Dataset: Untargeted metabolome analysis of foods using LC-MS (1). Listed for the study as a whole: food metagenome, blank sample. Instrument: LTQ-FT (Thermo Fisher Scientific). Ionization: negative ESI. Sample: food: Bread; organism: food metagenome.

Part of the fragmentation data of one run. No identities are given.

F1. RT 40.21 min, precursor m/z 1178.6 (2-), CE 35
strong (>30%): 1147.5 1154.6 1160.5 1970.8
medium (5-30%): 820.9 970.4 1015.7 1019.0 1043.2 1097.1 1129.0 1148.7 1156.1 1161.1 1209.6 1501.5 1983.4 1994.5
weak (<5%): 390.3 679.4 819.3 1088.1 1123.9 1138.4 1139.1 1162.8 1604.5 1953.7

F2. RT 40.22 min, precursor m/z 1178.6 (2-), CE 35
strong (>30%): 1147.8 1148.7 1154.8 1160.8
medium (5-30%): 678.4 821.2 1017.6 1033.9 1049.5 1089.7 1139.6 1155.7 1156.9 1161.6 1209.6 1970.9 1971.9 1973.0
weak (<5%): 887.6 1032.5 1059.6 1098.3 1126.9 1129.5 1130.2 1133.6 1157.6 1164.1

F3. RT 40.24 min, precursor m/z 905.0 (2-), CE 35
strong (>30%): 608.4 883.4 1183.5
medium (5-30%): 382.2 511.4 590.4 609.4 786.5 787.5 884.4 887.3 926.5 1005.6 1165.5 1166.6 1184.5
weak (<5%): 469.3 494.4 512.4 546.5 566.4 823.9 866.5 875.8 888.0 908.3 1023.4 1185.6

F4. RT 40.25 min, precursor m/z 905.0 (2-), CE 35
strong (>30%): 608.4 883.4 1183.5
medium (5-30%): 511.4 609.5 786.5 884.4 887.1 926.5 1005.5 1165.6 1184.6
weak (<5%): 382.2 566.4 590.4 787.4 789.2 805.2 860.3 864.2 882.3 886.3 908.2 927.7 1006.5 1023.6 1166.5 1280.6

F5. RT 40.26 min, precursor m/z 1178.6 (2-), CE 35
strong (>30%): 1147.8 1160.9
medium (5-30%): 821.1 1033.7 1154.7 1209.5 1970.9 1971.9
weak (<5%): 678.5 799.1 829.9 878.5 887.6 1016.2 1097.4 1118.8 1126.8 1133.3 1138.5 1145.5 1148.8 1150.9 1156.7 1162.0 1210.7 1306.5 1501.5 1502.6

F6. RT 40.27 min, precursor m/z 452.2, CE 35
strong (>30%): 306.3 316.3
medium (5-30%): 135.0 145.1 332.3
weak (<5%): 307.2 317.3 322.4 405.0 407.3 408.2 410.0 421.2 433.9

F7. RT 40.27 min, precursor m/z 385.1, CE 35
strong (>30%): 267.2
weak (<5%): 249.1 366.3

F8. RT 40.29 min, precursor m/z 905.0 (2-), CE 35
strong (>30%): 608.4 883.4 1183.5 1184.5
medium (5-30%): 511.4 609.4 786.5 787.5 884.4 886.9 887.5 926.4 1165.5 1166.6
weak (<5%): 382.3 451.6 494.2 512.4 566.5 590.3 591.5 626.2 875.4 927.5 1005.6 1023.3 1185.6 1280.5

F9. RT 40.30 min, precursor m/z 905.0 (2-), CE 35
strong (>30%): 608.4 883.5 1183.5
medium (5-30%): 511.4 786.5 882.5 884.5 887.2 1005.6 1165.5 1184.5
weak (<5%): 382.3 444.4 566.5 590.3 591.5 609.5 626.4 733.2 769.3 787.7 866.5 907.9 908.6 926.4 1023.6 1166.6 1280.7

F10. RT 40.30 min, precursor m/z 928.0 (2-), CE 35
strong (>30%): 847.6 882.5 883.3 897.0 906.6 907.3 910.3
medium (5-30%): 555.2 572.8 706.6 720.1 736.4 742.0 784.7 786.6 832.5 838.5 854.2 859.9 869.0 874.5 880.4 885.9 892.0 899.1 911.0 1208.6 1484.6

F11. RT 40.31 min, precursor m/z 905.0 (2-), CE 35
strong (>30%): 608.4 609.4 883.5 884.4 1183.5 1184.6 1185.6
medium (5-30%): 511.5 566.3 610.4 786.5 787.5 788.4 885.5 887.4 888.3 926.4 927.5 1165.6 1166.5 1167.6
weak (<5%): 382.4 590.6 745.1 862.3 908.4 1024.0 1187.0

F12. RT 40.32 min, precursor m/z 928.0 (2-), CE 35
strong (>30%): 729.2 863.1 882.9 896.7 903.9 905.4 906.5 909.3 912.9
medium (5-30%): 415.9 584.5 726.9 763.6 780.4 781.6 811.2 819.3 838.5 853.4 865.2 883.5 884.7 893.5 897.3 910.7 1009.5 1296.8 1423.9

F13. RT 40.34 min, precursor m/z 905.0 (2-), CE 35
strong (>30%): 608.4 883.5 1183.5 1184.5
medium (5-30%): 511.4 609.4 786.5 787.5 882.7 884.5 887.2 926.5 1005.6 1165.5 1166.5
weak (<5%): 382.3 469.3 494.3 512.4 566.4 590.4 591.4 626.4 885.9 927.5 1185.6 1280.6 1281.6

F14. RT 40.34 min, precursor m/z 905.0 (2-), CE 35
strong (>30%): 608.4 883.4 1183.4
medium (5-30%): 511.4 609.4 786.5 882.3 884.3 887.0 926.5 1165.5 1184.6
weak (<5%): 382.2 566.4 590.4 591.4 626.6 738.3 787.5 859.7 874.0 874.9 887.6 908.6 1005.6 1006.5 1166.6 1280.5

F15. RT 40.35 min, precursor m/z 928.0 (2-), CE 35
strong (>30%): 552.5 750.7 829.1 884.6 885.6 887.1 897.4 898.1 906.7 910.2 911.2 919.8
medium (5-30%): 430.4 711.9 753.2 794.4 838.0 848.6 861.7 879.1 881.9 883.3 896.6 904.0 914.4 917.5 1351.1 1384.0

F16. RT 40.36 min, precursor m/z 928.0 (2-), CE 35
strong (>30%): 896.7 904.0 906.5
medium (5-30%): 474.1 625.1 742.7 774.3 840.0 846.9 879.5 897.8 909.3 910.5 913.2 1292.8 1481.7
weak (<5%): 528.6 720.4 738.1 789.4 801.7 849.3 853.4 888.1 1044.8 1201.9 1463.7 1498.5

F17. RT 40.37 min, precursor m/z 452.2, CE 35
strong (>30%): 306.2 316.2
medium (5-30%): 135.0 145.0 332.3
weak (<5%): 134.0 307.3 317.2 416.0 434.3

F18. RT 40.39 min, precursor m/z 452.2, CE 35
strong (>30%): 306.2 316.2
medium (5-30%): 135.1 145.0 332.2
weak (<5%): 134.4 317.3

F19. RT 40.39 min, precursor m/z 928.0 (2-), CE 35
strong (>30%): 742.6 769.2 813.4 883.9 897.4 906.8 909.9 910.7 911.6 914.0
medium (5-30%): 411.2 652.6 664.7 741.9 783.2 838.6 839.3 840.4 848.2 862.7 864.8 885.0 898.3 903.9 907.7 1313.6 1396.6 1430.2

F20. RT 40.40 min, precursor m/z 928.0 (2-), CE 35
strong (>30%): 853.6 896.9 903.9 905.5 909.4 910.6 913.0
medium (5-30%): 596.5 719.8 743.4 798.9 844.6 866.4 883.5 884.4 887.6 891.4 897.9 906.1 906.7 907.7 911.5 915.5 1185.4 1249.8 1436.9 1535.7 1693.9

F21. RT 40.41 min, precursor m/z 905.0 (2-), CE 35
strong (>30%): 608.4 609.4 883.5 884.4 1184.5
medium (5-30%): 511.4 512.3 610.4 786.5 787.5 788.5 885.5 887.6 926.6 1165.6 1166.7 1167.5 1183.5 1185.5
weak (<5%): 382.2 566.4 626.8 769.4 861.7 875.3 888.4 909.4 1006.6

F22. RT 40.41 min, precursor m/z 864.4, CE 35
strong (>30%): 829.4 846.3
medium (5-30%): 749.5 816.4 847.4
weak (<5%): 485.4 496.4 515.5 660.3 731.4 783.7 799.4 802.5 819.8 828.4 834.3 841.3

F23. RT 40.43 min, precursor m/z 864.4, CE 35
strong (>30%): 846.3
medium (5-30%): 749.4 828.7 829.5 847.4
weak (<5%): 485.4 515.3 719.1 774.3 799.5 802.4 811.3 816.5 819.6 820.5 834.3 841.5 842.2

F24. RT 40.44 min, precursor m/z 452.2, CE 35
strong (>30%): 306.2 316.2
medium (5-30%): 135.0 145.0 307.3 317.3
weak (<5%): 134.0 136.0 332.2

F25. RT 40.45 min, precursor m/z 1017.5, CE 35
strong (>30%): 973.4 987.5 999.5
medium (5-30%): 882.4 925.5 930.6 943.5 957.5
weak (<5%): 588.5 655.4 772.4 808.6 820.5 829.4 843.8 851.5 856.6 886.2 894.6 900.5 912.5 916.5 919.7 955.2 969.0 969.6 981.1 986.0

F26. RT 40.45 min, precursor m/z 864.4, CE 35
strong (>30%): 830.4 846.4 847.4
medium (5-30%): 515.2 749.4 750.5 829.3 848.4
weak (<5%): 485.4 516.4 660.3 703.3 799.6 800.5 803.6 816.4 817.5 820.8 834.7 835.5 842.7 843.7 849.6 855.6

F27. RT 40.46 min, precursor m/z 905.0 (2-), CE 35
strong (>30%): 608.5 609.4 787.5 883.6 884.5 1183.5 1184.5
medium (5-30%): 444.3 511.3 547.7 583.3 610.4 786.5 857.1 858.2 862.7 874.5 875.5 885.4 886.7 887.5 888.3 926.5 927.4 1165.5 1166.7 1185.5
weak (<5%): 590.8

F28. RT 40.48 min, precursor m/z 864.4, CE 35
strong (>30%): 829.4 846.4
medium (5-30%): 749.4 816.4 847.4
weak (<5%): 497.3 515.4 731.6 799.3 811.2 819.3 828.1 833.6 834.5

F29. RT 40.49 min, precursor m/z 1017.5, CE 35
strong (>30%): 987.5 999.5
medium (5-30%): 882.6 886.5 900.7 930.6 943.6 957.5 969.4 973.6
weak (<5%): 371.4 581.3 588.4 655.5 772.5 808.4 829.4 838.3 851.6 894.4 900.1 907.6 912.5 916.3 937.1 939.6 955.5 981.5

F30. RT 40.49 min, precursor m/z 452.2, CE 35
strong (>30%): 306.2 316.2
medium (5-30%): 134.9 144.9 307.2 317.3 332.1
weak (<5%): 136.0 333.2
